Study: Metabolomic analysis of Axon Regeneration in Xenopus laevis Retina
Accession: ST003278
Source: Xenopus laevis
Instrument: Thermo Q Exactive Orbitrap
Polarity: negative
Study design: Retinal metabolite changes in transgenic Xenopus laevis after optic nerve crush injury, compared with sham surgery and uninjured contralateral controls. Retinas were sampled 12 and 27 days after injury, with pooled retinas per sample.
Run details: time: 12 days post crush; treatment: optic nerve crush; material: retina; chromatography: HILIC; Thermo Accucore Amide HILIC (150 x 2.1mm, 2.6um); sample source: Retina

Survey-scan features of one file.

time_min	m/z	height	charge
12.96	134.8644	1.9e5	-
12.96	163.8385	2.0e4	-
12.96	159.8442	2.0e4	-
12.96	129.9746	1.9e4	-
12.96	135.9699	1.2e4	-
12.97	112.9844	3.0e5	-
12.97	201.8015	1.2e5	1
12.97	255.8220	1.1e5	-
12.97	127.0001	5.0e4	-
12.97	180.9723	4.8e4	-
12.97	207.8362	4.0e4	-
12.97	155.8732	3.5e4	-
12.97	123.9009	3.5e4	-
12.97	136.8609	3.2e4	-
12.97	161.8414	3.1e4	-
12.97	248.9603	2.6e4	-
12.97	166.8323	2.0e4	-
12.97	125.8991	1.6e4	-
12.97	157.8715	1.3e4	-
12.97	148.0064	1.2e4	-
12.97	170.9434	1.1e4	-
12.99	132.8667	3.5e5	-
12.99	134.8638	2.1e5	-
12.99	164.8352	1.9e5	-
12.99	257.8191	1.1e5	-
12.99	136.8620	9.0e4	-
12.99	219.8549	6.0e4	-
12.99	221.8520	5.6e4	-
12.99	259.8162	4.1e4	-
12.99	205.8391	3.7e4	-
12.99	223.8490	2.0e4	-
12.99	286.0810	1.8e4	-
12.99	209.8333	1.5e4	-
12.99	262.9761	1.5e4	-
12.99	125.8980	1.3e4	-
12.99	146.9650	1.2e4	-
13.08	82.9528	1.4e5	-
13.08	134.8638	8.9e4	-
13.08	193.8149	3.7e4	-
13.08	180.9723	3.3e4	-
13.08	92.0057	2.6e4	-
13.08	104.9527	1.0e4	-
13.13	112.9844	1.7e5	-
13.15	134.8639	8.1e4	-
13.17	112.9844	3.8e5	-
13.17	132.8668	3.0e5	-
13.17	255.8221	1.7e5	-
13.17	257.8192	1.5e5	-
13.17	164.8353	1.3e5	-
13.17	136.8621	8.2e4	-
13.17	193.8150	6.4e4	-
13.17	127.0002	6.4e4	-
13.17	180.9724	5.9e4	-
13.17	259.8163	5.6e4	-
13.17	205.8392	5.0e4	-
13.17	119.0338	4.6e4	1
13.17	207.8363	4.4e4	-
13.17	123.9010	4.2e4	-
13.17	155.8732	3.6e4	-
13.17	161.8414	3.2e4	-
13.17	136.8609	3.0e4	-
13.17	248.9604	3.0e4	-
13.17	128.9585	2.9e4	-
13.17	159.8443	2.8e4	-
13.17	129.9747	2.7e4	-
13.17	441.6813	2.6e4	-
13.17	158.8458	2.5e4	-
13.17	223.8492	2.5e4	-
13.17	82.9706	2.4e4	-
13.17	196.8108	2.4e4	-
13.17	439.6843	2.2e4	-
13.17	194.9881	2.0e4	-
13.17	119.9459	2.0e4	-
13.17	125.8992	1.8e4	1
13.17	262.9762	1.7e4	-
13.17	163.8385	1.6e4	-
13.17	443.6783	1.5e4	-
13.17	209.8333	1.5e4	-
13.17	138.8591	1.4e4	-
13.17	170.9435	1.4e4	-
13.17	157.8715	1.4e4	-
13.17	125.8980	1.4e4	1
13.17	437.6875	1.3e4	-
13.17	421.2270	1.3e4	-
13.17	140.9118	1.2e4	-
13.17	256.8219	1.2e4	-
13.17	330.9638	1.2e4	-
13.17	189.8574	1.1e4	-
13.17	258.8190	1.1e4	-
13.17	253.8268	1.0e4	-
13.17	142.9088	1.0e4	-
13.18	162.8382	2.7e5	-
13.18	82.9528	1.2e5	-
13.18	105.0181	9.7e4	1
13.18	80.9736	7.8e4	-
13.18	219.8550	6.8e4	-
13.18	221.8521	6.5e4	-
13.18	92.0058	2.1e4	-
13.18	102.9556	1.9e4	-
13.18	92.9267	1.8e4	-
13.18	166.8324	1.4e4	-
13.18	146.9650	1.1e4	-
13.18	135.9700	1.0e4	-
13.18	94.9238	1.0e4	-
13.25	158.9901	2.1e4	-
13.25	157.8717	1.1e4	-
13.27	201.8015	1.5e5	-
13.27	193.8150	7.0e4	-
13.27	84.9499	5.0e4	-
13.27	82.9706	3.0e4	-
13.27	214.1345	2.0e4	-
13.27	203.7986	1.2e4	-
13.29	82.9528	1.4e5	-
13.29	158.9901	2.4e4	-
13.29	186.1030	1.9e4	-
13.29	134.8936	1.2e4	-
13.29	218.8168	1.0e4	-
13.31	212.9787	2.8e4	-
13.31	162.9815	2.2e4	-
13.31	259.0011	1.1e4	-
13.31	105.9592	1.0e4	-
13.36	91.0024	4.3e5	-
13.38	112.9844	3.3e5	-
13.38	82.9528	2.2e5	-
13.38	256.0494	1.8e5	1
13.38	218.0931	1.4e5	1
13.38	286.0810	9.9e4	1
13.38	235.0834	9.6e4	1
13.38	160.8411	5.4e4	-
13.38	162.8381	5.1e4	-
13.38	381.1602	5.1e4	1
13.38	186.1030	3.1e4	1
13.38	214.1345	3.1e4	1
13.38	200.1188	2.3e4	-
13.38	231.0707	1.7e4	-
13.38	250.1115	1.7e4	1
13.38	244.9853	1.6e4	-
13.38	173.0843	1.5e4	-
13.38	391.1891	1.4e4	1
13.38	222.0800	1.3e4	1
13.38	164.8355	1.3e4	-
13.38	228.9938	1.3e4	-
13.38	188.8969	1.1e4	-
13.38	236.0957	1.1e4	1
13.38	153.9912	1.0e4	-
13.38	345.1834	9.9e3	1
13.38	220.8139	9.8e3	-
13.39	80.9735	1.3e5	-
13.39	105.0181	9.6e4	-
13.39	84.9499	7.0e4	-
13.39	82.9706	5.4e4	-
13.39	128.9585	1.6e4	-
13.39	119.0338	1.5e4	-
13.39	421.2268	1.4e4	-
13.39	94.9893	1.2e4	-
13.39	92.9268	1.2e4	-
13.39	102.9556	1.1e4	-
13.39	127.0002	9.9e3	-
13.41	112.9844	2.2e5	-
13.45	82.9528	1.8e5	-
13.46	188.8968	1.6e4	-
13.48	91.0024	4.1e5	-
13.48	162.8382	5.4e4	-
13.48	134.8649	4.5e4	-
13.57	173.0906	7.8e4	-
13.57	134.8650	6.2e4	-
13.57	134.8936	5.0e4	-
13.57	136.8620	4.4e4	-
13.57	119.0338	2.3e4	1
13.57	188.8968	2.0e4	-
13.57	148.0064	2.0e4	-
13.57	190.8939	1.8e4	-
13.57	129.9747	1.7e4	-
13.57	136.8906	1.6e4	-
13.57	166.9147	1.6e4	-
13.57	140.9117	1.5e4	-
13.57	167.8358	1.5e4	-
13.57	153.8676	1.4e4	-
13.57	116.9274	1.4e4	-
13.57	168.9118	1.3e4	-
13.57	135.9699	1.2e4	-
13.57	169.8327	1.1e4	-
13.59	116.0027	1.4e4	-
13.59	280.0701	1.2e4	-
13.59	182.0218	1.1e4	-
13.60	82.9528	2.1e5	-
13.60	105.0181	1.1e5	1
13.60	92.0058	2.8e4	-
13.60	92.9267	1.7e4	-
13.60	94.9893	1.3e4	-
13.60	94.9238	1.0e4	-
13.69	132.8668	1.6e5	-
13.69	160.8411	1.2e5	-
13.69	162.8382	1.2e5	-
13.69	201.8015	1.1e5	-
13.69	134.8638	1.0e5	-
13.69	255.8220	8.6e4	-
13.69	257.8191	8.5e4	-
13.69	193.8150	4.8e4	-
13.69	221.8520	4.3e4	-
